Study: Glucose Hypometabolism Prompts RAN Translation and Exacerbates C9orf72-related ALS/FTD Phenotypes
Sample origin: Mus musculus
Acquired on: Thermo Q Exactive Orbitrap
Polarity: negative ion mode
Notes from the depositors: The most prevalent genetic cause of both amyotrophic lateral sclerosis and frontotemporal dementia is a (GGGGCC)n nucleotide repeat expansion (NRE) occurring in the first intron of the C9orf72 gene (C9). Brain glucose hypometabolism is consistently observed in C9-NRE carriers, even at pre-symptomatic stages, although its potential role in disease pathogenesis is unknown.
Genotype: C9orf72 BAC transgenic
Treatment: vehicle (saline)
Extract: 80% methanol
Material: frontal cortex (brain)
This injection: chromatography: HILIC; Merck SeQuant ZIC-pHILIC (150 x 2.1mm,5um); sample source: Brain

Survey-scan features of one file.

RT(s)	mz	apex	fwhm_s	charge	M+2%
874	96.957	2.3e4	13	-	-
874	228.921	1.5e4	11	-	-
874	452.876	1.4e4	9	-	-
876	122.025	1.7e5	12	-	-
876	330.892	1.6e5	13	1	15
876	194.927	9.4e4	8	-	-
876	254.912	5.7e4	13	-	-
876	253.914	5.7e4	12	-	-
876	216.909	3.5e4	9	-	-
876	288.987	2.6e4	11	-	-
876	218.944	2.2e4	11	-	-
876	408.868	1.9e4	11	-	-
876	238.901	1.6e4	12	-	-
876	282.948	1.5e4	11	-	-
877	98.956	2.0e5	13	-	-
877	271.925	1.8e5	15	1	7
877	272.922	1.8e5	15	-	-
877	194.937	7.4e4	11	-	-
877	178.963	4.3e4	13	-	-
877	404.043	3.2e4	12	-	-
877	97.959	3.2e4	13	-	-
877	175.937	2.4e4	11	-	-
877	128.040	2.4e4	180	-	-
877	357.998	2.2e4	11	-	-
877	167.504	1.9e4	13	-	-
877	118.942	1.5e4	7	-	-
877	223.082	1.4e4	5	-	-
878	336.016	1.7e5	16	-	-
878	216.919	3.1e4	12	-	-
880	158.009	8.9e4	21	-	-
880	350.860	3.2e4	51	-	-
880	223.987	1.6e4	9	-	-
880	201.113	1.4e4	8	-	-
881	354.061	1.5e5	13	1	-
881	272.883	1.2e5	100	-	-
881	197.009	1.8e4	60	-	-
881	137.940	1.5e4	20	-	-
884	98.967	7.1e4	63	-	-
884	125.900	4.4e4	31	-	-
884	119.030	4.1e4	44	-	-
884	192.911	1.7e4	45	-	-
884	215.056	1.7e4	53	-	-
884	95.980	1.7e4	13	-	-
884	231.949	1.4e4	31	-	-
885	246.062	7.0e4	12	-	-
885	202.943	4.3e4	40	-	-
885	275.017	3.2e4	22	-	-
885	335.902	2.3e4	61	-	-
885	228.051	1.6e4	8	-	-
887	336.898	9.5e4	138	1	15
887	175.946	2.3e4	47	-	-
887	235.913	2.1e4	23	-	-
887	430.873	1.5e4	109	-	-
888	122.025	1.6e5	7	-	-
888	348.912	7.0e4	24	-	-
888	313.891	2.6e4	23	-	-
888	396.865	2.5e4	27	-	-
888	314.888	1.6e4	19	-	-
888	204.938	1.5e4	38	-	-
889	234.914	2.0e5	23	-	-
889	330.901	1.9e5	23	1	10
889	312.891	1.6e5	23	-	-
889	293.045	9.8e4	12	-	-
889	253.924	5.3e4	21	-	-
889	390.869	3.5e4	20	-	-
889	270.934	3.1e4	24	-	-
889	254.921	3.0e4	25	-	-
889	254.991	1.6e4	8	-	-
889	236.910	1.5e4	11	-	-
891	408.880	4.1e4	21	-	-
891	203.056	3.4e4	29	-	-
891	229.954	3.4e4	43	-	-
891	176.944	1.7e4	24	-	-
891	157.025	1.6e4	39	-	-
892	426.890	3.1e4	21	-	-
892	119.031	2.6e4	16	-	-
892	275.935	1.6e4	78	-	-
892	294.880	1.5e4	15	-	-
892	181.051	1.4e4	26	-	-
892	238.108	1.4e4	44	-	-
892	349.912	1.3e4	8	-	-
893	119.039	4.2e4	192	-	-
893	390.913	3.9e4	12	-	-
893	139.970	2.4e4	13	-	-
893	468.890	1.5e4	7	-	-
895	363.034	1.4e4	5	-	-
895	132.868	1.3e4	25	-	-
896	474.842	3.9e4	23	-	-
896	414.876	3.3e4	25	-	-
896	254.884	2.1e4	27	-	-
896	408.901	1.6e4	24	-	-
896	121.004	1.6e4	40	-	-
896	130.957	1.4e4	33	-	-
897	276.931	5.0e4	158	-	-
897	328.044	2.8e4	13	-	-
897	411.090	2.2e4	23	-	-
897	320.011	1.6e4	11	-	-
899	484.879	6.8e4	24	1	20
899	200.986	6.7e4	17	-	-
899	310.902	6.7e4	24	-	-
899	404.131	4.8e4	13	-	-
899	292.892	3.4e4	24	-	-
899	128.031	2.5e4	16	-	-
899	302.000	1.9e4	21	-	-
900	227.101	1.1e5	21	-	-
900	265.057	3.2e4	17	-	-
900	122.033	2.9e4	323	-	-
900	562.856	2.7e4	24	-	-
900	230.997	2.6e4	12	-	-
900	219.051	2.4e4	19	-	-
900	370.869	2.4e4	20	-	-
900	397.041	2.2e4	11	-	-
900	311.901	1.4e4	20	-	-
901	208.934	1.6e5	20	-	-
901	235.953	8.0e4	17	-	-
901	358.054	6.3e4	13	-	-
901	313.931	2.8e4	12	-	-
901	286.912	2.5e4	21	-	-
901	525.019	2.2e4	16	-	-
901	89.027	2.1e4	9	-	-
901	254.982	2.0e4	17	-	-
901	466.869	1.6e4	25	-	-
903	210.931	6.6e4	20	-	-
903	241.086	4.0e4	16	-	-
903	313.185	2.1e4	13	-	-
903	209.934	1.9e4	19	-	-
904	258.975	1.9e4	25	-	-
904	118.918	1.8e4	49	-	-
904	174.962	1.8e4	24	-	-
904	171.041	1.4e4	18	-	-
904	162.056	1.3e4	18	-	-
905	233.924	1.5e4	27	-	-
905	309.104	1.5e4	12	-	-
905	488.905	1.4e4	16	-	-
907	304.061	2.2e4	20	-	-
907	95.980	1.5e4	21	-	-
907	151.026	1.5e4	18	-	-
907	128.010	1.5e4	142	-	-
908	118.041	2.1e4	173	-	-
908	152.046	2.0e4	61	-	-
909	189.040	5.6e4	42	-	-
909	340.923	3.4e4	140	-	-
909	112.015	2.5e4	155	-	-
909	128.030	2.1e4	53	-	-
909	234.158	2.0e4	223	-	-
909	408.890	1.8e4	21	-	-
909	191.044	1.8e4	7	-	-
909	190.991	1.7e4	13	-	-
909	130.998	1.5e4	27	-	-
909	418.901	1.5e4	26	-	-
909	212.075	1.3e4	12	-	-
910	85.029	2.0e5	10	-	-
910	191.090	9.9e4	5	-	-
910	190.951	8.3e4	12	-	-
910	194.027	3.7e4	39	-	-
910	271.105	2.6e4	128	-	-
910	374.976	1.9e4	10	-	-
910	111.045	1.9e4	73	-	-
910	185.154	1.7e4	34	-	-
910	186.077	1.7e4	165	-	-
910	177.019	1.7e4	256	-	-
912	173.017	3.1e4	16	-	-
912	132.982	2.8e4	259	-	-
912	138.031	2.3e4	69	-	-
912	153.067	1.4e4	30	-	-
912	129.024	1.4e4	9	-	-
913	213.002	4.7e4	20	-	-
913	273.023	2.1e4	21	-	-
913	172.949	1.9e4	13	-	-
913	178.014	1.4e4	30	-	-
913	177.032	1.4e4	20	-	-
914	190.949	1.1e5	10	-	-
914	191.087	8.9e4	14	-	-
914	185.082	4.4e4	323	-	-
914	295.995	4.0e4	14	-	-
914	273.010	3.7e4	18	-	-
914	125.900	3.5e4	36	-	-
914	191.001	2.7e4	36	-	-
914	295.004	2.1e4	23	-	-
914	188.057	1.4e4	9	-	-
914	177.032	1.3e4	44	-	-
914	83.014	1.3e4	16	-	-
916	191.031	9.0e4	35	1	-
916	191.034	5.0e4	29	-	-
916	139.051	2.8e4	302	-	-
916	310.978	1.9e4	16	-	-
916	232.988	1.5e4	22	-	-
916	163.061	1.4e4	16	-	-
916	127.997	1.4e4	162	-	-
917	135.031	4.0e4	44	-	-
917	141.022	1.6e4	13	-	-
917	130.042	1.5e4	34	-	-
918	449.951	4.3e4	32	-	-
918	165.067	4.2e4	316	-	-
918	217.016	1.8e4	21	-	-
918	212.075	1.4e4	8	-	-
920	450.948	1.9e5	32	1	-
920	293.997	1.6e5	42	-	-
920	133.052	2.4e4	25	-	-
920	117.039	1.9e4	144	-	-
921	190.952	8.1e4	9	-	-
921	151.051	7.5e4	366	-	-
921	191.005	4.2e4	21	-	-
921	213.026	4.1e4	295	-	-
921	160.061	2.4e4	140	-	-
921	119.070	1.8e4	13	-	-
921	189.030	1.3e4	13	-	-
922	191.090	1.1e5	9	-	-
922	154.051	4.3e4	325	-	-
922	89.046	1.7e4	46	-	-
922	127.076	1.7e4	277	-	-
922	154.026	1.5e4	153	-	-
922	240.081	1.5e4	43	-	-
922	199.134	1.3e4	31	-	-
923	102.020	1.4e5	10	-	-
923	191.037	2.8e4	26	-	-
923	157.062	2.5e4	297	-	-
923	190.659	2.4e4	26	-	-
923	374.976	2.0e4	8	-	-
923	181.062	1.9e4	258	-	-
923	191.384	1.7e4	31	-	-
923	441.224	1.4e4	16	-	-
925	254.961	2.5e4	250	-	-
925	528.925	2.5e4	46	-	-
925	160.040	2.1e4	233	-	-
925	163.051	1.8e4	235	-	-
925	202.026	1.7e4	27	-	-
925	161.024	1.3e4	31	-	-
926	191.012	2.0e5	35	-	-
926	191.088	8.4e4	9	-	-
926	209.009	5.8e4	16	-	-
926	157.014	3.8e4	17	-	-
926	135.031	3.1e4	10	-	-
926	89.027	1.9e4	6	-	-
926	112.988	1.5e4	21	-	-
926	329.924	1.3e4	27	-	-
927	422.087	1.4e5	13	1	-
927	223.025	4.3e4	18	-	-
927	116.043	1.4e4	47	-	-
929	150.056	3.2e4	318	-	-
929	119.001	1.9e4	35	-	-
929	162.056	1.5e4	14	-	-
929	185.045	1.4e4	16	-	-
930	171.066	5.5e4	324	-	-
930	154.087	4.6e4	328	-	-
931	197.045	1.5e4	9	-	-
933	131.082	7.0e4	19	-	-
933	484.048	5.4e4	16	-	-
933	347.495	3.6e4	16	-	-
933	135.031	3.1e4	124	-	-
933	165.056	2.2e4	313	-	-
933	135.056	1.8e4	38	-	-
933	174.101	1.6e4	17	-	-
934	260.513	8.2e4	14	-	-
934	151.040	7.0e4	324	-	-
934	133.041	1.9e4	252	-	-
934	214.969	1.6e4	127	-	-
934	308.072	1.5e4	37	-	-
934	201.113	1.3e4	50	-	-
935	269.518	1.8e5	14	2	-
935	255.107	1.1e5	23	-	-
935	317.512	2.8e4	21	-	-
935	337.110	2.1e4	21	-	-
935	293.063	1.8e4	18	-	-
935	141.092	1.5e4	129	-	-
935	121.004	1.5e4	14	-	-
936	338.490	2.9e4	12	-	-
936	271.081	2.4e4	19	-	-
936	356.501	2.0e4	12	-	-
938	406.902	1.9e5	97	-	-
938	318.511	2.5e4	16	-	-
938	218.006	1.7e4	198	-	-
938	189.030	1.4e4	121	-	-
939	408.900	2.1e4	54	-	-
939	141.022	1.8e4	18	-	-
939	191.040	1.8e4	13	-	-
939	158.989	1.7e4	177	-	-
939	118.030	1.5e4	63	-	-
939	238.108	1.5e4	138	-	-
940	127.004	7.3e4	171	-	-
940	159.985	6.7e4	9	-	-
942	320.978	1.5e5	12	-	-
942	386.033	4.2e4	14	-	-
942	99.045	2.4e4	261	-	-
942	562.857	2.1e4	42	-	-
942	181.050	1.4e4	88	-	-
943	159.066	5.1e4	325	-	-
943	164.035	4.2e4	324	-	-
943	155.071	2.8e4	314	-	-
943	474.842	1.7e4	20	-	-
943	88.012	1.5e4	173	-	-
943	176.936	1.4e4	17	-	-
944	252.924	1.1e5	41	-	-
944	342.960	2.7e4	12	-	-
944	396.865	1.4e4	25	-	-
946	484.879	6.2e4	37	-	-
946	407.902	4.4e4	51	-	-
946	330.901	4.0e4	42	-	-
946	312.891	3.5e4	37	-	-
947	87.020	4.1e4	295	-	-
947	466.869	1.9e4	37	-	-
947	130.957	1.7e4	119	-	-
947	153.067	1.4e4	130	-	-
948	154.966	1.9e5	21	-	-
948	161.009	6.7e4	17	-	-
948	187.061	2.0e4	180	-	-
948	140.046	1.9e4	140	-	-
948	141.012	1.4e4	12	-	-
949	159.102	2.1e4	136	-	-
949	121.041	1.5e4	87	-	-
949	151.026	1.3e4	16	-	-
951	116.983	4.6e4	37	-	-
951	338.988	2.6e4	50	-	-
951	152.046	2.0e4	136	-	-
951	112.023	1.9e4	252	-	-
952	99.009	1.1e5	140	-	-
952	370.868	2.3e4	93	-	-
952	229.954	1.5e4	41	-	-
953	125.900	3.3e4	27	-	-
953	118.918	2.4e4	55	-	-
953	256.950	1.7e4	55	-	-
953	135.020	1.7e4	215	-	-
953	298.931	1.5e4	76	-	-
953	215.056	1.4e4	19	-	-
955	139.007	3.4e4	124	-	-
955	238.870	2.7e4	13	-	-
955	318.848	2.5e4	13	-	-
955	119.001	2.0e4	7	-	-
955	315.848	1.7e4	8	-	-
955	188.056	1.6e4	121	-	-
955	191.004	1.5e4	8	-	-
955	155.008	1.5e4	62	-	-
956	240.871	3.7e4	15	-	-
956	432.126	3.2e4	15	-	-
956	237.871	2.6e4	12	-	-
956	202.943	2.0e4	53	-	-
956	175.061	1.9e4	137	-	-
956	494.866	1.7e4	7	-	-
956	236.870	1.7e4	7	-	-
956	316.847	1.7e4	11	-	-
956	123.028	1.7e4	203	-	-
956	239.871	1.6e4	8	-	-
956	242.873	1.5e4	12	-	-
956	135.945	1.5e4	59	-	-
956	343.063	1.4e4	31	-	-
957	146.025	7.1e4	319	-	-
957	234.872	2.2e4	13	-	-
957	135.050	1.8e4	197	-	-
959	411.089	1.7e4	38	-	-
960	102.020	1.5e5	127	-	-
960	404.131	5.2e4	12	-	-
960	223.025	3.6e4	15	-	-
960	125.900	3.1e4	7	-	-
960	163.015	1.8e4	137	-	-
960	485.879	1.6e4	29	-	-
962	114.020	1.6e5	264	-	-
962	170.997	8.6e4	124	-	-
962	262.953	3.3e4	49	-	-
962	125.047	1.9e4	114	-	-
963	153.056	1.7e4	138	-	-
964	141.011	2.4e4	38	-	-
966	169.098	4.3e4	320	-	-
966	108.045	4.3e4	323	-	-
966	282.958	3.9e4	112	-	-
966	579.027	3.1e4	13	-	-
966	128.030	2.0e4	111	-	-
966	189.004	1.7e4	11	-	-
968	163.025	1.9e4	57	-	-
968	302.000	1.9e4	57	-	-
968	128.031	1.4e4	23	-	-
968	144.045	1.4e4	49	-	-
968	390.115	1.3e4	12	-	-
970	125.900	2.9e4	8	-	-
971	210.931	9.5e4	112	-	-
971	139.999	1.6e4	132	-	-
972	117.056	5.7e4	324	-	-
972	89.002	1.8e4	114	-	-
972	132.868	1.6e4	26	-	-
972	95.980	1.4e4	30	-	-
974	130.051	1.5e5	130	-	-
974	85.029	1.1e5	18	-	-
974	125.900	3.3e4	8	-	-
974	119.001	2.2e4	41	-	-
974	311.901	1.9e4	120	-	-
975	237.007	1.0e5	12	-	-
975	141.011	2.6e4	23	-	-
975	438.900	1.3e4	68	-	-
976	310.902	8.0e4	116	-	-
978	119.031	2.6e4	51	-	-
978	133.052	2.0e4	81	-	-
979	162.056	1.3e4	69	-	-
980	288.909	3.5e4	101	-	-
980	248.023	1.9e4	41	-	-
982	237.124	6.0e4	257	-	-
982	125.900	2.6e4	10	-	-
982	446.964	1.5e4	95	-	-
982	178.014	1.4e4	83	-	-
983	197.009	2.9e4	46	-	-
985	246.958	1.8e4	103	-	-
986	292.891	4.2e4	116	-	-
